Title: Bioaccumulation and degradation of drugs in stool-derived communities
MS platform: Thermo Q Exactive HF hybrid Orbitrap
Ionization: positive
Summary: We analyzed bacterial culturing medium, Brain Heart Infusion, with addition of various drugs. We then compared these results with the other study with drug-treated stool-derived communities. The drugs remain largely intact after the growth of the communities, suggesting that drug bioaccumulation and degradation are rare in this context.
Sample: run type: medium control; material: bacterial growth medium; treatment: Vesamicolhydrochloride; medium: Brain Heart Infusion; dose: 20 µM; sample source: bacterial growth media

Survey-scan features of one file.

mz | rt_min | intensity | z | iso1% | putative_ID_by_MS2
124.087 | 1.44 | 1.0e7 | - | - | C6H10N3+
124.087 | 1.46 | 1.1e7 | - | - | C6H10N3+
158.081 | 1.47 | 1.9e7 | - | - | C7H12NO3+
132.102 | 1.52 | 1.2e7 | - | - |
184.064 | 1.53 | 3.3e7 | 1 | 5 | C5H14NO4S+
88.113 | 1.53 | 1.2e7 | - | - | C5H14N+
124.087 | 1.53 | 1.1e7 | - | - | C6H10N3+
245.096 | 1.55 | 3.6e7 | 1 | 10 | C10H17N2O3S+
226.119 | 1.55 | 1.3e7 | 1 | 11 | C10H16N3O3+
124.087 | 1.55 | 1.3e7 | 1 | 7 | C6H10N3+
132.102 | 1.55 | 1.2e7 | - | - |
88.113 | 1.57 | 1.6e7 | 1 | 6 | C5H14N+
109.076 | 1.57 | 2.0e7 | 1 | 6 | C6H9N2+
132.102 | 1.61 | 1.2e7 | - | - |
137.065 | 1.61 | 2.1e7 | - | - |
328.187 | 1.61 | 1.1e7 | 1 | 15 | C15H26N3O5+
378.189 | 1.62 | 1.1e7 | 1 | 17 |
243.134 | 1.63 | 6.6e7 | 1 | 12 |
485.261 | 1.63 | 1.1e7 | 1 | 25 |
153.102 | 1.63 | 7.6e6 | 1 | 10 | C8H13N2O+
136.062 | 1.64 | 3.9e8 | - | - | C5H6N5+
137.059 | 1.64 | 7.1e6 | 1 | 5 |
105.070 | 1.65 | 3.0e7 | 1 | 8 | C8H9+
122.097 | 1.65 | 2.5e7 | 1 | 9 | C8H12N+
132.102 | 1.65 | 1.2e7 | - | - |
194.165 | 1.65 | 9.0e6 | 1 | 13 | C11H20N3+
272.101 | 1.67 | 1.5e7 | 1 | 10 |
159.028 | 1.67 | 4.9e6 | - | - |
79.022 | 1.68 | 2.8e7 | - | - |
219.080 | 1.68 | 1.6e7 | 1 | 9 | C8H15N2O3S+
102.128 | 1.68 | 1.4e7 | - | - | C6H16N+
137.046 | 1.69 | 2.1e8 | 1 | 5 |
124.087 | 1.69 | 9.9e6 | - | - | C6H10N3+
206.103 | 1.69 | 1.3e7 | 1 | 8 | C8H16NO5+
404.143 | 1.70 | 3.3e7 | 1 | 16 |
164.082 | 1.71 | 2.9e7 | - | - | C8H10N3O+
74.097 | 1.71 | 6.0e6 | - | - |
115.070 | 1.71 | 5.1e6 | - | - |
268.104 | 1.71 | 5.0e8 | 1 | 11 |
250.105 | 1.71 | 1.2e7 | 1 | 9 |
200.103 | 1.71 | 1.0e7 | 1 | 9 | C8H14N3O3+
183.077 | 1.71 | 6.0e6 | 1 | 11 |
67.025 | 1.71 | 5.7e6 | - | - |
95.061 | 1.72 | 1.2e7 | - | - |
269.102 | 1.72 | 5.0e6 | - | - |
223.144 | 1.73 | 5.2e6 | 1 | 15 | C12H19N2O2+
114.066 | 1.73 | 1.2e9 | 1 | 5 | C4H8N3O+
268.111 | 1.74 | 5.9e6 | - | - |
381.163 | 1.74 | 5.0e6 | - | - |
227.125 | 1.75 | 3.2e8 | 1 | 9 | C8H15N6O2+
115.064 | 1.75 | 1.6e7 | - | - |
102.128 | 1.75 | 1.6e7 | - | - | C6H16N+
228.122 | 1.75 | 7.5e6 | - | - |
83.061 | 1.75 | 5.2e6 | - | - |
95.061 | 1.75 | 1.8e7 | 1 | 7 |
129.102 | 1.75 | 1.5e7 | 1 | 6 | C6H13N2O+
172.119 | 1.75 | 5.3e6 | - | - | C6H14N5O+
115.070 | 1.76 | 5.6e7 | 1 | 2 |
117.085 | 1.76 | 8.0e6 | - | - |
99.092 | 1.76 | 5.7e6 | - | - | C5H11N2+
104.107 | 1.77 | 5.7e8 | - | - | C5H14NO [M]+
86.097 | 1.77 | 1.1e7 | 1 | 6 | C5H12N+
114.089 | 1.77 | 6.8e6 | - | - |
60.045 | 1.77 | 5.4e6 | - | - |
214.090 | 1.77 | 4.1e7 | 1 | 11 |
84.081 | 1.78 | 9.9e6 | 1 | 5 |
113.164 | 1.80 | 1.6e7 | 1 | 5 |
167.093 | 1.80 | 9.2e6 | 1 | 10 | C7H11N4O+
104.107 | 1.81 | 2.6e9 | 1 | 0 | C5H14NO [M]+
105.111 | 1.81 | 1.5e8 | 1 | 2 |
124.087 | 1.85 | 1.3e7 | - | - | C6H10N3+
409.245 | 1.85 | 7.3e6 | 1 | 21 | C20H33N4O5+
139.087 | 1.85 | 5.6e6 | 1 | 8 | C7H11N2O+
140.082 | 1.86 | 8.9e6 | 1 | 8 |
79.022 | 1.86 | 1.5e7 | - | - |
211.119 | 1.86 | 6.8e6 | 1 | 11 | C9H15N4O2+
194.165 | 1.87 | 1.9e7 | 1 | 11 | C11H20N3+
154.073 | 1.88 | 1.1e7 | - | - | C5H7N5O [M+H]+
277.119 | 1.89 | 1.2e7 | 1 | 15 |
602.265 | 1.89 | 7.4e6 | 1 | 29 | C29H40N5O7S+
340.187 | 1.89 | 6.0e6 | 1 | 18 |
166.073 | 1.89 | 1.6e7 | 1 | 6 |
358.270 | 1.89 | 9.4e6 | 1 | 18 |
314.171 | 1.89 | 7.7e6 | 1 | 18 | C14H24N3O5+
88.076 | 1.89 | 5.5e6 | 1 | 5 |
154.072 | 1.90 | 1.5e7 | 1 | 6 | C5H7N5O [M+H]+
85.133 | 1.91 | 2.8e7 | 1 | 3 |
292.129 | 1.91 | 1.2e7 | 1 | 16 | C14H18N3O4+
156.113 | 1.91 | 5.6e6 | 1 | 9 | C7H14N3O+
273.160 | 1.91 | 5.0e6 | 1 | 14 | C16H21N2O2+
229.118 | 1.92 | 8.2e7 | 1 | 11 | C10H17N2O4+
279.171 | 1.92 | 2.0e7 | 1 | 15 |
457.230 | 1.92 | 1.6e7 | 1 | 22 | C20H33N4O8+
121.065 | 1.92 | 6.5e6 | - | - | C8H9O+
174.113 | 1.93 | 8.4e6 | 1 | 7 | C8H16NO3+
316.129 | 1.94 | 1.9e7 | - | - |
121.065 | 1.94 | 8.4e6 | 1 | 9 | C8H9O+
74.072 | 1.95 | 1.8e7 | - | - |
376.223 | 1.95 | 1.4e7 | - | - |
183.113 | 1.96 | 1.3e7 | 1 | 9 |
74.072 | 1.97 | 3.8e7 | 1 | 2 |
255.171 | 1.97 | 1.5e7 | 1 | 14 | C13H23N2O3+
209.129 | 1.97 | 1.0e7 | 1 | 12 | C11H17N2O2+
126.066 | 1.97 | 5.7e6 | 1 | 5 |
194.165 | 1.98 | 1.5e7 | 1 | 12 | C11H20N3+
90.092 | 1.98 | 5.1e6 | 1 | 5 |
344.255 | 1.98 | 1.5e7 | 1 | 18 |
211.144 | 1.98 | 8.1e6 | 1 | 11 |
84.081 | 1.98 | 7.3e6 | - | - | C5H10N+
285.135 | 1.98 | 5.1e6 | 1 | 16 |
130.098 | 1.99 | 2.5e8 | 1 | 0 | C5H12N3O+
112.087 | 1.99 | 2.6e7 | 1 | 6 |
70.066 | 1.99 | 2.4e7 | 1 | 5 |
131.101 | 1.99 | 1.3e7 | - | - |
289.155 | 1.99 | 8.0e6 | 1 | 18 | C16H21N2O3+
251.150 | 2.00 | 2.7e8 | 1 | 12 |
746.420 | 2.00 | 5.4e6 | 1 | 39 |
496.277 | 2.00 | 4.2e7 | 1 | 24 | C23H38N5O7+
127.123 | 2.00 | 1.6e7 | 1 | 8 |
79.022 | 2.00 | 1.2e7 | - | - |
132.102 | 2.01 | 1.1e7 | - | - |
317.135 | 2.01 | 9.6e6 | 1 | 14 | C13H21N2O7+
139.087 | 2.01 | 5.1e6 | 1 | 6 |
308.172 | 2.02 | 2.1e7 | 1 | 15 |
237.123 | 2.02 | 5.1e6 | 1 | 12 | C12H17N2O3+
245.186 | 2.02 | 1.6e8 | 1 | 14 | C12H25N2O3+
112.051 | 2.02 | 5.2e7 | 1 | 4 |
342.239 | 2.02 | 1.2e7 | 1 | 17 | diprotin A, C17H31N3O4 [M+H]+
180.150 | 2.02 | 7.2e6 | 1 | 12 | C10H18N3+
356.229 | 2.02 | 6.5e6 | 1 | 19 |
473.277 | 2.03 | 3.3e7 | 1 | 28 | C25H37N4O5+
197.129 | 2.03 | 5.2e6 | 1 | 14 | C10H17N2O2+
86.097 | 2.03 | 5.0e6 | 1 | 6 |
74.061 | 2.04 | 3.4e7 | 1 | 4 |
132.102 | 2.04 | 1.2e7 | - | - |
889.483 | 2.05 | 1.5e7 | 1 | 53 |
265.155 | 2.05 | 9.0e6 | 1 | 14 |
318.218 | 2.05 | 7.1e6 | 1 | 19 |
285.135 | 2.06 | 2.4e7 | 1 | 16 |
237.135 | 2.06 | 8.5e6 | 1 | 11 | C11H17N4O2+
308.172 | 2.08 | 1.5e7 | 1 | 13 |
269.107 | 2.08 | 1.5e7 | 1 | 12 | C11H17N4O2S+
242.114 | 2.08 | 7.6e6 | 1 | 12 | C10H16N3O4+
636.340 | 2.08 | 5.1e6 | 1 | 38 | C34H46N5O7+
279.171 | 2.09 | 2.4e7 | 1 | 16 |
261.091 | 2.09 | 1.5e7 | 1 | 10 | C10H17N2O4S+
330.239 | 2.09 | 8.2e6 | 1 | 15 |
318.181 | 2.09 | 5.9e6 | 1 | 19 |
427.292 | 2.10 | 2.1e7 | 1 | 26 | C21H39N4O5+
505.303 | 2.10 | 9.7e6 | 1 | 30 |
137.046 | 2.10 | 9.0e6 | 1 | 6 |
263.143 | 2.10 | 7.1e6 | 1 | 13 | C11H23N2O3S+
241.155 | 2.10 | 5.1e6 | 1 | 14 | C12H21N2O3+
160.133 | 2.11 | 2.0e7 | 1 | 7 | C8H18NO2+
230.114 | 2.11 | 6.0e6 | - | - |
235.119 | 2.11 | 1.4e9 | 1 | 12 |
236.116 | 2.11 | 1.9e7 | - | - |
469.231 | 2.11 | 1.1e7 | 1 | 26 | C22H29N8O4+
661.404 | 2.11 | 6.2e6 | 1 | 32 | C32H53N8O7+
237.135 | 2.12 | 2.7e7 | 1 | 11 |
328.223 | 2.12 | 1.1e7 | 1 | 16 |
627.350 | 2.13 | 3.0e7 | 1 | 39 |
270.193 | 2.13 | 7.9e7 | 1 | 13 | C12H24N5O2+
111.044 | 2.13 | 2.2e7 | 1 | 6 | C6H7O2+
357.229 | 2.13 | 5.0e6 | 1 | 18 | C20H29N4O2+
60.056 | 2.14 | 1.6e7 | - | - |
116.082 | 2.14 | 1.1e7 | - | - | C4H10N3O+
132.102 | 2.14 | 1.1e7 | - | - | C6H14NO2+
146.118 | 2.15 | 1.1e7 | 1 | 8 | C7H16NO2+
195.113 | 2.16 | 5.4e6 | 1 | 10 | C10H15N2O2+
229.097 | 2.16 | 5.0e6 | 1 | 13 |
491.287 | 2.17 | 3.6e7 | 1 | 26 |
439.292 | 2.17 | 1.8e7 | 1 | 25 | C22H39N4O5+
231.113 | 2.17 | 1.5e7 | 1 | 14 |
79.022 | 2.17 | 7.6e6 | 1 | 3 |
316.223 | 2.17 | 5.4e6 | 1 | 18 | C15H30N3O4+
242.186 | 2.18 | 5.1e7 | 1 | 13 | C12H24N3O2+
362.208 | 2.18 | 5.5e6 | 1 | 20 |
397.209 | 2.19 | 6.3e7 | 1 | 20 | C18H29N4O6+
558.329 | 2.19 | 2.0e7 | 1 | 34 |
627.372 | 2.19 | 8.5e6 | 1 | 35 |
382.220 | 2.19 | 7.3e6 | - | - |
455.262 | 2.19 | 5.2e6 | 1 | 22 |
152.057 | 2.20 | 1.3e8 | 1 | 5 | C5H6N5O+
304.177 | 2.20 | 3.2e7 | 1 | 16 |
288.149 | 2.20 | 1.1e7 | 1 | 11 |
304.166 | 2.20 | 5.1e6 | 1 | 17 |
265.155 | 2.21 | 1.4e7 | 1 | 12 | Valylphenylalanine, C14H20N2O3 [M+H]+
231.170 | 2.22 | 1.1e8 | 1 | 12 | C11H23N2O3+
530.298 | 2.22 | 3.7e7 | 1 | 30 | C27H40N5O6+
300.156 | 2.22 | 1.1e7 | 1 | 14 | C13H22N3O5+
212.103 | 2.22 | 2.5e7 | 1 | 9 | C9H14N3O3+
256.177 | 2.22 | 2.3e7 | 1 | 12 | C11H22N5O2+
301.130 | 2.22 | 1.1e7 | 1 | 16 | C15H17N4O3+
192.087 | 2.24 | 5.7e7 | 1 | 7 | C7H14NO5+
295.165 | 2.24 | 5.0e6 | 1 | 17 | C15H23N2O4+
393.223 | 2.25 | 7.7e6 | 1 | 20 | C17H33N2O8+
217.097 | 2.25 | 7.1e6 | 1 | 15 |
79.022 | 2.25 | 5.7e6 | - | - |
263.143 | 2.25 | 6.5e6 | 1 | 11 |
